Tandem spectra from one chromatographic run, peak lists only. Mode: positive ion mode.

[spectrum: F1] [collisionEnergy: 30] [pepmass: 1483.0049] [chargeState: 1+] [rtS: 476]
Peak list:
184.0732, int 100
189.9954, int 4
387.1872, int 4
766.6038, int 4
804.5607, int 8

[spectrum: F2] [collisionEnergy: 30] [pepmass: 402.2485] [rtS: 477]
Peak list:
53.1645, int 96
61.4740, int 95
64.5694, int 100
84.5445, int 92

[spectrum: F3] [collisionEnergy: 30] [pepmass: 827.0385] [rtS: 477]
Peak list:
146.9816, int 84
184.0731, int 10
337.2728, int 7
621.4874, int 9
622.4920, int 4
643.4693, int 100
644.4725, int 45
767.4616, int 22
768.4656, int 12

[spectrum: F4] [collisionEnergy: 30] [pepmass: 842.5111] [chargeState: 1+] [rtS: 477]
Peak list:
162.9560, int 89
184.0736, int 100
305.6768, int 16
783.4353, int 46
842.5098, int 32

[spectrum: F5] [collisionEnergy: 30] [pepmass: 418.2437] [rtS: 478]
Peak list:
94.1514, int 100
164.4005, int 88

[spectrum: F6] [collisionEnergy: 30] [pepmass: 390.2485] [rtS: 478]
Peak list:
66.8003, int 14
71.0857, int 20
149.0229, int 100
167.0340, int 27
258.3520, int 15

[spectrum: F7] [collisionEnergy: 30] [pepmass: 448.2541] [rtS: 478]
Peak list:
76.4838, int 88
85.7716, int 91
89.6431, int 96
114.8246, int 91
426.5135, int 100

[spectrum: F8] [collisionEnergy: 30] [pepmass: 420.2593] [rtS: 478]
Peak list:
147.7705, int 100
182.8230, int 88
204.7685, int 91

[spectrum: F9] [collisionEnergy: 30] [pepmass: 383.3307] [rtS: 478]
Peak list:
129.9415, int 26
207.5815, int 28
234.6719, int 23
273.4875, int 26
383.3296, int 100

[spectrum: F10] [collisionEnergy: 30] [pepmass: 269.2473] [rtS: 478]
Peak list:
63.2621, int 96
100.9004, int 100
168.4460, int 98

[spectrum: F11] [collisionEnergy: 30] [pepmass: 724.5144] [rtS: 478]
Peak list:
99.5988, int 27
119.0859, int 100

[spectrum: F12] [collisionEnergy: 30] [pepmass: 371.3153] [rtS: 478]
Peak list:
50.9275, int 65
53.9477, int 76
120.0238, int 70
129.0541, int 100
237.0680, int 75

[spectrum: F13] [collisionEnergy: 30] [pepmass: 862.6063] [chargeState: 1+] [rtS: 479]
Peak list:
184.0733, int 100
804.5526, int 5

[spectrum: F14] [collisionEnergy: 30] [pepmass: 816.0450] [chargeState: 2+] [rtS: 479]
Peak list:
184.0731, int 100
643.4684, int 5
646.4919, int 5

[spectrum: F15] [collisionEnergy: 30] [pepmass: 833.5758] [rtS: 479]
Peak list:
184.0731, int 100
185.0765, int 28
186.0774, int 16
502.3284, int 7
524.3140, int 5

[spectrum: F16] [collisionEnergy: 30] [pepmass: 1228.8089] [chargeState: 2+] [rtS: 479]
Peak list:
184.0723, int 16
251.8563, int 15
643.4688, int 100
644.4752, int 82
645.4750, int 16
767.4645, int 46
768.4675, int 48
826.5396, int 76
827.5449, int 38
828.5488, int 23
2001.5417, int 15

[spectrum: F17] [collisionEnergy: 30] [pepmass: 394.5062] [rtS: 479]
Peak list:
53.3432, int 100
54.9067, int 72
55.9725, int 73
93.2148, int 71

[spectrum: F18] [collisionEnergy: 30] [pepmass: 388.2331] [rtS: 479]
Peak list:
50.2777, int 73
57.2449, int 95
85.5012, int 77
88.1125, int 100
91.6024, int 81
119.7336, int 75
145.1296, int 81
158.3332, int 75
183.4515, int 78
194.6043, int 76
332.9912, int 94

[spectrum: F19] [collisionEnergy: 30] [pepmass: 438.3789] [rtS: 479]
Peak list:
54.6680, int 100
59.3789, int 80
88.3494, int 81
95.8683, int 73
161.4195, int 84
239.1495, int 96
344.1295, int 80

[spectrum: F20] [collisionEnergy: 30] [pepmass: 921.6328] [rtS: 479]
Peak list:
184.0732, int 100
300.0161, int 8
301.0146, int 6
502.3270, int 6
524.3143, int 6

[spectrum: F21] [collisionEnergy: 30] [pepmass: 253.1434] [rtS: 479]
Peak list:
98.7287, int 100
174.1169, int 89
210.5498, int 89

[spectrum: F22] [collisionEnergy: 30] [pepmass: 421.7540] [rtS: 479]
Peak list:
61.6288, int 45
319.3321, int 43
341.1802, int 100

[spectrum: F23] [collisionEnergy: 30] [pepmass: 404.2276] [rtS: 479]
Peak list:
77.0111, int 100
89.2342, int 82
328.4749, int 100

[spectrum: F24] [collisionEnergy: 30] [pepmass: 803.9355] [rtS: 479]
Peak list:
184.0733, int 100

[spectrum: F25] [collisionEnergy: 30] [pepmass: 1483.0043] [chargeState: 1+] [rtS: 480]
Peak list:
184.0735, int 100
344.6981, int 14
369.9922, int 14
399.0703, int 13
843.6112, int 19
906.7045, int 14

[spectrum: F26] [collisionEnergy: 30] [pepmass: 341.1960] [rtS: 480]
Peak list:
52.2952, int 83
52.5401, int 85
66.3807, int 88
124.1302, int 100
146.5355, int 75
161.6234, int 84
303.1123, int 84
315.9736, int 77

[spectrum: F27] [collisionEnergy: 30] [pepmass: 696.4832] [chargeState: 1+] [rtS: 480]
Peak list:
119.0854, int 100
589.5001, int 17

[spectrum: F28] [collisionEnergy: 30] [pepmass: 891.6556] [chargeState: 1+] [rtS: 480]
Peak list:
173.0978, int 30
184.0733, int 100
534.3596, int 41
807.0085, int 29

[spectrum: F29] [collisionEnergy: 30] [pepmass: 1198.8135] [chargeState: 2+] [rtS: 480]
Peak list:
184.0731, int 100
240.6971, int 5
350.6525, int 6
524.3169, int 12
605.4522, int 6
643.4745, int 19
644.4737, int 10
729.4514, int 9
742.8052, int 5
767.4700, int 9
788.5151, int 6
789.5299, int 8
826.5350, int 14
827.5322, int 7

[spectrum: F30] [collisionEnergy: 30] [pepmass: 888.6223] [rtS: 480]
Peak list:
139.9670, int 15
184.0732, int 100
224.9801, int 12
285.0528, int 14
327.2927, int 14
507.0539, int 13
719.4321, int 14
747.2437, int 17

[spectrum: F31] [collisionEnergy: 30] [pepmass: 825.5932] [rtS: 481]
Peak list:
146.9816, int 46
184.0731, int 18
337.2740, int 5
621.4863, int 8
643.4691, int 100
767.4618, int 22

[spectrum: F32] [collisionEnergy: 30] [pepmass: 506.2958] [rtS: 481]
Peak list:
56.2091, int 93
83.7753, int 88
139.1773, int 98
170.4779, int 89
258.8592, int 100

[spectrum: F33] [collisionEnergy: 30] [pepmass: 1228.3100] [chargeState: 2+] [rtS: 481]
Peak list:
356.1111, int 15
643.4646, int 100
644.4724, int 31
767.4608, int 74
768.4878, int 20
826.5326, int 80
1011.4671, int 14

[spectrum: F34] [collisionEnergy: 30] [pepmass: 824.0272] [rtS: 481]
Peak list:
115.8861, int 5
184.0733, int 100
312.3831, int 4
341.1819, int 6
502.3320, int 12
524.3145, int 14
546.1140, int 5
698.5184, int 6
766.5370, int 5
789.4474, int 5

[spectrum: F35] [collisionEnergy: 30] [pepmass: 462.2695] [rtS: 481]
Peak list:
61.9475, int 82
68.8855, int 73
160.0455, int 93
208.8274, int 80
326.7096, int 100

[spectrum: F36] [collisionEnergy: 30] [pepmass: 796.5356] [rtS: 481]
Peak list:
86.0963, int 14
146.9818, int 6
184.0731, int 100
604.0187, int 7
605.4507, int 11
624.9937, int 5
643.4735, int 15

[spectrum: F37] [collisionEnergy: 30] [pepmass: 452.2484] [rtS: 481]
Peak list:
52.5970, int 73
54.2883, int 76
68.7300, int 78
110.0028, int 73
133.0867, int 100
136.7720, int 80
297.0953, int 80

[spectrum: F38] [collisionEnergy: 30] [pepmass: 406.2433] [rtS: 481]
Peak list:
73.5295, int 100
76.0726, int 80
93.7128, int 77
114.0004, int 76
124.7847, int 84
173.0381, int 79

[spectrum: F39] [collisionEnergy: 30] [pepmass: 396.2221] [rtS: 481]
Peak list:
63.3468, int 88
67.4736, int 91
69.2624, int 93
73.7011, int 85
89.5201, int 76
104.4663, int 84
120.2641, int 96
121.0561, int 90
235.9778, int 99
275.4836, int 100

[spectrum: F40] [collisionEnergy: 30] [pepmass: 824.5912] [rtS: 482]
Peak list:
184.0731, int 100
524.3196, int 6

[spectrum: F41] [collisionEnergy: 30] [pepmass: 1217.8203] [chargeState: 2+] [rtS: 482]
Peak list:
184.0411, int 5
184.0733, int 100
185.0773, int 4
502.3300, int 11
524.3123, int 17
643.4683, int 29
644.4736, int 12
767.4649, int 11
768.4672, int 7
804.5552, int 13
805.5587, int 7
826.5415, int 18
827.5405, int 13
1785.0510, int 5

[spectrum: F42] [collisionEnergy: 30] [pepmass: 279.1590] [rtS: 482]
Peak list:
82.1726, int 13
149.0230, int 100
153.9657, int 13

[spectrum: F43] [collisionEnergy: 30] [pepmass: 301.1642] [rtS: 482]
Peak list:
50.8081, int 78
95.5478, int 93
113.1521, int 100

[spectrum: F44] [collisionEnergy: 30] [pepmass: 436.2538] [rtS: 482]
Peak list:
154.9822, int 90
261.6031, int 100
388.9223, int 93

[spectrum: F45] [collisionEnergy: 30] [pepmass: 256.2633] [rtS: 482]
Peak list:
59.0665, int 23
73.9252, int 23
77.0776, int 25
256.2629, int 100

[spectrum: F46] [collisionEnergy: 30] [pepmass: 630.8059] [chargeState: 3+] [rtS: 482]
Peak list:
177.7164, int 100
217.0978, int 94
371.7434, int 93
436.7789, int 94
537.7369, int 82

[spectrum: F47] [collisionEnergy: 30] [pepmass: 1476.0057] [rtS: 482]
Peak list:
184.0746, int 100
279.0375, int 45
615.9410, int 44
1376.5676, int 49
1468.1981, int 46

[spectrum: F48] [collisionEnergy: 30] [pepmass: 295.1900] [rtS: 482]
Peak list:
61.1746, int 87
65.2428, int 100
259.3970, int 86

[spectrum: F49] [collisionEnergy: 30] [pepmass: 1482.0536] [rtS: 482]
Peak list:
184.0732, int 100
716.5206, int 4
766.5402, int 6

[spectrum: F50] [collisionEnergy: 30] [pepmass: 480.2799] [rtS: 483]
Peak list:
51.6012, int 86
74.0466, int 89
87.4237, int 100
96.7338, int 85

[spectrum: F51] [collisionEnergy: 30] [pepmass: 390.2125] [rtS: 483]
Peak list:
67.0678, int 17
90.1042, int 19
149.0231, int 100
156.9100, int 16

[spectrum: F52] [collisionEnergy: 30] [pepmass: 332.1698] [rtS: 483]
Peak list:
102.2517, int 77
109.2779, int 75
133.7153, int 76
135.7348, int 75
147.5772, int 100
188.9610, int 88

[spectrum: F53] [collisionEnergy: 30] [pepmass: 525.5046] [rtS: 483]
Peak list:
108.9295, int 90
227.0931, int 95
262.0142, int 100
340.1090, int 98

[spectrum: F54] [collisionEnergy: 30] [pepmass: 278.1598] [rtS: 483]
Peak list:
56.0869, int 60
58.3110, int 61
65.5094, int 69
66.5085, int 72
149.0237, int 100
216.2577, int 72

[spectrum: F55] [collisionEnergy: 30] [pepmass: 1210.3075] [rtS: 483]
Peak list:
146.9816, int 61
160.2055, int 23
290.8022, int 27
590.2391, int 26
605.4612, int 40
643.4728, int 100
644.4720, int 46
729.4479, int 28
767.4504, int 30
768.4715, int 38
826.5439, int 27

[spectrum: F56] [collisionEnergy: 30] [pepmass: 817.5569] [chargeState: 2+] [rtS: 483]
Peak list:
184.0732, int 100
185.0766, int 12

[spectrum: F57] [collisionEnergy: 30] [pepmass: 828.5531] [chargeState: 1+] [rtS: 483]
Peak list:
146.9817, int 24
184.0732, int 100
643.4759, int 4
644.4725, int 17
645.4762, int 26
768.4649, int 5
769.4742, int 10
828.5492, int 4

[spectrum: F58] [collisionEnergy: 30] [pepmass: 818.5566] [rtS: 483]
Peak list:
184.0732, int 100
185.0765, int 17
186.0790, int 6

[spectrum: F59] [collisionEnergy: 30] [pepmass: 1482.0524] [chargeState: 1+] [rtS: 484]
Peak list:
184.0732, int 100
185.0771, int 6

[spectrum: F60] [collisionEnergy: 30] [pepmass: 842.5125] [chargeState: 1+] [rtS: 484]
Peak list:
162.9559, int 32
184.0732, int 100
255.8189, int 13
367.6558, int 12
783.4357, int 19

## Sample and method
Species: Caenorhabditis elegans
Acquired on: Thermo Orbitrap ID-X Tribrid
Sample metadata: medium: NGM plates with OP50, 51 mM NaCl; time: day 1 adult; material: whole worms (day 1 adults); method: positive mode lipidomics, C18; genotype: wild type; sample source: C.Elegans tissue
Dataset: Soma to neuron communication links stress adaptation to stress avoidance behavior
